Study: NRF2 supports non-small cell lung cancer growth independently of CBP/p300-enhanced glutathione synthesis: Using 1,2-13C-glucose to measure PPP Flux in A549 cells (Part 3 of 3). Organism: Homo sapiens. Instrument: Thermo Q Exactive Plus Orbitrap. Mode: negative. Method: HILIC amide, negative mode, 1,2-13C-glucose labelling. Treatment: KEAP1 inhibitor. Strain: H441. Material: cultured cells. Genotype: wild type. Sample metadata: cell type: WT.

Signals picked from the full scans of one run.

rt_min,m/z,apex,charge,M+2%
4.56,582.034,2.5e6,1,-
4.56,565.096,1.0e6,-,-
4.56,577.557,7.7e5,-,-
4.56,316.052,6.0e5,-,-
4.56,114.019,4.5e5,-,-
4.56,679.107,3.8e6,1,20
4.56,170.034,1.9e6,-,-
4.56,272.089,1.8e6,-,-
4.56,657.124,1.6e6,-,-
4.56,304.053,1.2e6,-,-
4.56,113.034,1.0e6,-,-
4.56,635.143,1.0e6,-,-
4.56,618.558,6.5e5,-,-
4.56,66.229,5.8e5,-,-
4.56,486.016,5.0e5,-,-
4.56,76.519,4.6e5,-,-
4.56,82.015,2.8e5,-,-
4.57,519.076,3.7e6,1,-
4.57,541.058,3.3e6,-,-
4.57,236.015,3.2e6,-,-
4.57,492.065,2.2e6,1,-
4.57,701.089,1.9e6,1,-
4.57,705.064,8.3e5,-,-
4.57,625.068,7.7e5,-,-
4.57,680.057,6.2e5,-,-
4.57,783.092,5.0e5,-,-
4.57,320.025,4.9e5,-,-
4.57,150.058,4.1e5,-,-
4.57,310.079,3.8e5,-,-
4.57,128.034,4.2e6,-,-
4.57,102.055,3.7e6,-,-
4.57,623.061,3.2e6,-,-
4.57,497.094,2.5e6,1,-
4.57,359.045,1.1e6,-,-
4.57,543.064,8.5e5,-,-
4.57,499.101,8.4e5,-,-
4.57,441.048,8.3e5,-,-
4.57,337.063,8.3e5,-,-
4.57,310.090,6.1e5,-,-
4.57,288.066,5.9e5,-,-
4.57,130.041,4.2e5,-,-
4.57,318.018,2.6e6,-,-
4.57,315.081,9.4e5,-,-
4.57,501.034,8.6e5,-,-
4.57,523.051,7.0e5,-,-
4.57,238.022,4.8e5,-,-
4.58,141.070,5.0e6,-,-
4.58,578.043,4.9e6,1,18
4.58,400.021,2.6e6,-,-
4.58,660.047,2.4e6,1,-
4.58,482.024,1.9e6,-,-
4.58,564.028,1.5e6,-,-
4.58,141.004,9.4e5,-,-
4.58,742.049,8.7e5,-,-
4.58,305.195,8.2e5,-,-
4.58,646.031,6.7e5,-,-
4.58,387.272,6.1e5,-,-
4.59,70.338,8.1e5,-,-
4.59,127.046,7.3e5,-,-
4.59,241.217,4.2e5,-,-
4.59,469.354,3.3e5,-,-
4.60,87.007,3.4e6,-,-
4.60,539.021,6.2e5,-,-
4.60,127.005,5.6e5,-,-
4.60,159.029,5.2e5,-,-
4.60,113.023,4.3e5,-,-
4.61,222.062,2.9e6,-,-
4.61,125.023,1.9e6,-,-
4.61,605.004,1.2e6,-,-
4.61,143.023,6.3e5,-,-
4.61,223.127,5.7e5,-,-
4.61,359.120,5.5e5,-,-
4.61,95.980,5.2e5,-,-
4.61,567.006,5.1e5,-,-
4.61,344.980,3.7e5,-,-
4.61,634.039,5.2e6,-,-
4.61,783.026,1.1e6,-,-
4.61,117.018,8.6e5,-,-
4.61,117.258,3.1e5,-,-
4.61,523.001,2.1e6,-,-
4.61,70.338,1.4e6,-,-
4.61,97.028,5.0e5,-,-
4.61,79.449,4.4e5,-,-
4.61,359.999,4.3e5,-,-
4.62,797.042,3.2e6,1,-
4.62,99.007,1.6e6,-,-
4.62,304.850,9.7e5,-,-
4.62,687.007,8.2e5,-,-
4.62,222.911,6.7e5,-,-
4.62,442.002,4.4e5,-,-
4.62,68.781,4.4e5,-,-
4.63,701.023,4.2e6,1,-
4.63,82.002,7.2e5,-,-
4.63,79.450,6.7e5,-,-
4.63,214.033,5.3e5,-,-
4.63,321.080,4.0e5,-,-
4.63,223.130,4.0e5,-,-
4.63,141.020,4.2e6,-,-
4.63,716.042,3.7e6,1,-
4.63,61.227,3.2e6,-,-
4.63,236.015,1.9e6,-,-
4.63,318.018,1.5e6,-,-
4.63,386.779,8.3e5,2,-
4.63,305.009,7.9e5,-,-
4.63,469.064,7.0e5,-,-
4.63,115.039,5.2e5,-,-
4.63,472.037,5.1e5,-,-
4.64,225.024,2.1e6,-,-
4.64,635.041,1.5e6,-,-
4.64,305.005,1.5e6,-,-
4.64,403.000,8.6e5,-,-
4.64,126.995,8.3e5,-,-
4.64,126.954,7.4e5,-,-
4.64,305.199,5.9e5,-,-
4.64,154.011,3.0e5,-,-
4.64,714.956,1.7e6,-,-
4.64,141.026,1.0e6,-,-
4.64,485.003,6.0e5,-,-
4.64,127.047,5.3e5,-,-
4.65,610.970,4.6e6,-,-
4.65,141.071,3.8e6,-,-
4.65,432.948,3.4e6,-,-
4.65,514.951,2.0e6,-,-
4.65,371.053,1.5e6,-,-
4.65,289.049,1.2e6,-,-
4.65,254.926,8.2e5,-,-
4.65,207.046,7.6e5,-,-
4.65,484.836,4.4e6,-,-
4.65,141.011,4.2e6,-,-
4.65,588.905,3.9e6,-,-
4.65,125.042,3.8e6,-,-
4.65,410.883,2.4e6,-,-
4.65,342.979,2.1e6,-,-
4.65,484.920,2.1e6,-,-
4.65,242.965,1.9e6,-,-
4.65,154.061,1.5e6,-,-
4.65,266.984,1.4e6,-,-
4.65,186.938,8.2e5,-,-
4.65,61.987,4.6e5,-,-
4.65,246.960,4.7e6,-,-
4.65,402.917,4.1e6,-,-
4.65,522.792,3.9e6,-,-
4.65,380.935,3.7e6,-,-
4.65,302.903,2.9e6,-,-
4.65,340.859,2.3e6,-,-
4.65,328.880,2.1e6,-,-
4.65,306.898,1.9e6,-,-
4.65,160.961,1.2e6,-,-
4.65,366.919,8.6e5,-,-
4.65,277.033,5.2e5,-,-
4.66,220.899,3.8e6,-,-
4.66,280.921,3.2e6,-,-
4.66,284.916,2.7e6,-,-
4.66,418.891,2.7e6,-,-
4.66,162.998,1.0e6,-,-
4.66,338.892,8.3e5,-,-
4.66,266.905,7.6e5,-,-
4.66,222.936,5.2e5,-,-
4.66,318.877,4.0e6,-,-
4.66,674.782,2.7e6,-,-
4.66,218.932,1.3e6,-,-
4.66,772.759,9.1e5,-,-
4.66,701.789,4.8e5,-,-
4.66,438.835,4.6e5,-,-
4.67,652.801,3.7e6,-,-
4.67,592.821,1.5e6,-,-
4.67,641.809,1.2e6,-,-
4.67,543.832,1.0e6,-,-
4.67,436.869,8.5e5,-,-
4.67,750.777,7.2e5,-,-
4.67,534.845,3.2e5,-,-
4.67,296.895,3.9e6,-,-
4.67,630.819,3.2e6,-,-
4.67,97.973,1.3e6,-,-
4.67,182.943,1.3e6,-,-
4.67,300.866,4.1e5,-,-
4.68,436.828,2.9e6,-,-
4.68,510.859,1.5e6,-,-
4.68,80.962,1.5e6,-,-
4.68,95.980,6.9e5,-,-
4.68,294.928,6.6e5,-,-
4.68,232.902,6.4e5,-,-
4.68,450.838,3.0e5,-,-
4.68,132.945,2.7e5,-,-
4.68,306.077,3.3e6,-,-
4.68,534.805,1.5e6,-,-
4.68,313.044,7.0e5,-,-
4.68,143.070,6.1e5,-,-
4.68,116.061,3.1e5,-,-
4.69,512.823,2.9e6,-,-
4.69,314.048,2.6e6,-,-
4.69,412.025,7.7e5,-,-
4.69,330.880,6.1e5,-,-
4.69,404.054,4.8e5,-,-
4.69,428.856,3.8e5,-,-
4.69,62.963,3.2e5,-,-
4.69,175.035,1.4e6,-,-
4.69,316.054,1.1e6,-,-
4.69,376.927,5.7e5,-,-
4.69,261.029,4.3e5,-,-
4.70,337.906,1.0e6,-,-
4.70,258.038,7.3e5,-,-
4.70,201.016,5.3e5,-,-
4.70,307.080,5.1e5,-,-
4.70,298.858,3.1e5,-,-
4.70,61.017,4.0e6,-,-
4.70,278.950,3.7e6,-,-
4.70,316.869,1.2e6,-,-
4.70,150.979,7.3e5,-,-
4.70,317.058,6.3e5,-,-
4.70,339.904,5.5e5,-,-
4.70,91.049,3.0e5,-,-
4.70,237.055,2.7e5,-,-
4.70,334.880,4.6e6,-,-
4.70,268.974,1.9e6,-,-
4.70,176.929,5.9e5,-,-
4.70,152.986,4.4e5,-,-
4.70,176.950,3.5e5,-,-
4.71,116.933,5.7e5,-,-
4.71,314.880,5.5e5,-,-
4.71,474.813,3.3e5,-,-
4.71,394.846,3.1e5,-,-
4.71,254.913,4.4e6,-,-
4.71,88.039,4.2e6,1,-
4.71,236.902,1.8e6,-,-
4.71,135.020,1.2e6,-,-
4.71,114.935,1.0e6,-,-
4.71,338.989,5.8e5,-,-
4.71,427.007,5.5e5,-,-
4.71,418.006,5.4e5,-,-
4.71,124.000,2.9e5,-,-
4.71,345.142,2.9e5,-,-
4.71,356.861,2.8e5,-,-
4.72,266.968,3.5e6,-,-
4.72,138.979,2.4e6,-,-
4.72,197.894,1.3e6,-,-
4.72,236.957,1.3e6,-,-
4.72,189.040,1.1e6,-,-
4.72,321.087,1.0e6,-,-
4.72,238.964,7.8e5,-,-
4.72,281.058,7.3e5,-,-
4.72,163.024,6.1e5,-,-
4.72,194.900,6.0e5,-,-
4.72,165.018,5.3e5,-,-
4.72,123.901,5.1e5,-,-
4.72,328.047,4.2e5,-,-
4.72,499.029,4.0e5,-,-
4.72,332.006,3.9e5,-,-
4.72,276.895,3.4e5,-,-
4.72,285.041,3.2e5,-,-
4.72,306.040,3.1e5,-,-
4.72,166.974,3.1e5,-,-
4.72,327.992,2.5e6,1,23
4.72,209.009,1.6e6,-,-
4.72,178.884,1.5e6,-,-
4.72,140.986,1.1e6,-,-
4.72,116.071,1.1e6,-,-
4.72,234.028,7.6e5,-,-
4.72,191.019,7.1e5,-,-
4.72,340.996,6.0e5,-,-
4.72,268.916,4.1e5,-,-
4.72,160.911,3.8e5,-,-
4.72,272.089,3.6e5,-,-
4.72,198.893,3.6e5,-,-
4.73,155.001,1.8e6,-,-
4.73,229.012,9.2e5,-,-
4.73,233.025,7.9e5,-,-
4.73,175.946,7.2e5,-,-
4.73,326.981,7.0e5,-,-
4.73,343.091,5.6e5,-,-
4.73,217.083,4.4e5,-,-
4.73,402.020,3.6e5,-,-
4.73,142.016,3.5e5,-,-
4.73,320.056,3.1e5,-,-
4.73,331.002,3.1e5,-,-
4.73,120.021,3.0e5,-,-
4.73,67.565,2.4e6,-,-
4.73,67.454,1.9e6,-,-
4.73,407.009,1.3e6,-,-
4.73,406.005,1.2e6,-,-
4.73,726.034,9.1e5,1,53
4.73,68.011,3.8e5,-,-
4.74,628.056,4.0e6,1,-
4.74,630.063,1.9e6,1,-
4.74,632.070,1.1e6,1,42
4.74,429.058,8.0e5,-,-
4.74,475.091,7.2e5,-,-
4.74,111.019,6.8e5,-,-
4.74,477.097,6.4e5,-,-
4.74,282.039,2.7e5,-,-
4.74,134.016,2.0e6,-,-
4.74,74.023,4.8e5,-,-
4.74,306.547,4.6e5,-,-
4.74,353.078,4.5e5,-,-
4.74,203.067,3.4e5,-,-
4.74,606.547,3.0e5,-,-
4.75,304.540,3.9e6,2,-
4.75,119.016,1.4e6,-,-
4.75,305.544,1.3e6,2,-
4.75,67.566,3.3e6,-,-
4.75,67.454,2.5e6,-,-
4.75,67.789,2.0e6,-,-
4.75,67.677,1.9e6,-,-
4.75,67.900,1.0e6,-,-
4.75,274.042,6.9e5,-,-
4.75,68.012,6.8e5,-,-
4.75,262.093,6.3e5,-,-
4.75,636.217,5.3e5,-,-
4.75,67.788,4.8e5,-,-
4.75,204.078,4.8e5,-,-
4.75,273.038,4.4e5,-,-
4.75,67.676,4.4e5,-,-
4.75,243.098,3.6e5,-,-
4.75,67.899,3.4e5,-,-
4.75,278.055,3.3e5,-,-
4.75,68.123,2.8e5,-,-
4.75,638.225,2.7e5,-,-
4.76,198.983,2.7e6,-,-
4.76,67.342,2.0e6,-,-
4.76,202.071,1.4e6,1,-
4.76,275.045,1.1e6,-,-
4.76,276.048,6.2e5,-,-
4.76,277.051,6.1e5,-,-
4.76,605.594,5.5e5,1,55
4.76,151.520,3.9e5,-,-
4.76,279.058,2.6e5,-,-
4.76,664.610,4.9e5,-,-
4.76,133.008,4.7e5,-,-
4.76,145.013,3.8e5,-,-
4.76,647.588,2.7e5,-,-
4.76,662.102,5.1e6,-,-
4.76,664.109,4.8e6,-,-
4.76,544.067,4.7e6,1,30
4.76,663.106,4.6e6,-,-
4.76,665.112,4.2e6,-,-
4.76,543.064,4.0e6,-,-
4.76,666.116,3.7e6,1,36
4.76,112.936,3.4e6,-,-
4.76,398.026,2.0e6,1,-
4.76,760.079,1.6e6,-,-
4.76,762.086,1.3e6,1,75
4.76,761.083,1.3e6,-,-
4.76,136.023,7.9e5,-,-
4.76,67.565,6.9e5,-,-
4.76,147.029,6.2e5,-,-
4.76,400.033,6.1e5,-,-
4.76,117.009,6.0e5,-,-
4.76,663.607,5.1e5,-,-
4.76,665.615,4.8e5,1,-
4.76,314.880,4.5e5,-,-
4.76,548.081,3.8e5,-,-
4.76,234.913,3.7e5,-,-
4.76,60.007,3.2e5,-,-
4.76,422.088,2.9e5,-,-
4.76,646.584,2.9e5,-,-
4.76,60.230,2.8e5,-,-
4.77,149.008,1.9e6,-,-
4.77,196.054,1.7e6,-,-
4.77,166.043,1.3e6,-,-
4.77,304.062,1.1e6,-,-
4.77,171.040,1.0e6,-,-
4.77,172.957,8.6e5,-,-
4.77,133.064,4.9e5,-,-
4.77,167.046,3.4e5,-,-
4.77,168.050,2.8e5,-,-
4.77,135.029,2.3e6,1,14
4.77,165.040,9.6e5,-,-
4.77,353.030,7.8e5,-,-
4.77,377.066,6.7e5,-,-
4.77,133.008,6.1e5,-,-
4.77,181.044,3.8e5,-,-
4.77,189.051,3.3e5,-,-
4.77,470.047,2.7e5,-,-
4.78,134.046,1.9e6,1,-
4.78,199.001,8.1e5,-,-
4.78,296.978,3.2e5,-,-
4.78,89.023,4.1e6,-,-
4.78,233.078,9.5e5,-,-
4.78,193.026,5.0e5,-,-
4.78,263.027,3.4e5,-,-
4.78,399.974,3.3e5,-,-
4.78,164.011,3.2e5,-,-
4.78,367.056,3.1e5,-,-
4.79,114.932,2.9e6,-,-
4.79,61.987,1.4e6,-,-
4.79,232.031,1.0e6,1,22
4.79,415.077,8.0e5,-,-
4.79,352.046,6.7e5,-,-
4.79,431.044,5.4e5,-,-
4.79,338.039,5.2e5,-,-
4.79,96.938,4.6e5,-,-
4.79,121.040,3.8e5,-,-
4.79,617.154,3.7e5,1,-
4.79,120.021,3.1e5,-,-
4.79,282.558,2.2e6,2,-
4.79,91.030,1.8e6,-,-
4.79,196.074,8.9e5,-,-
4.79,133.062,8.2e5,-,-
4.79,613.140,7.3e5,1,-
4.79,388.066,7.1e5,-,-
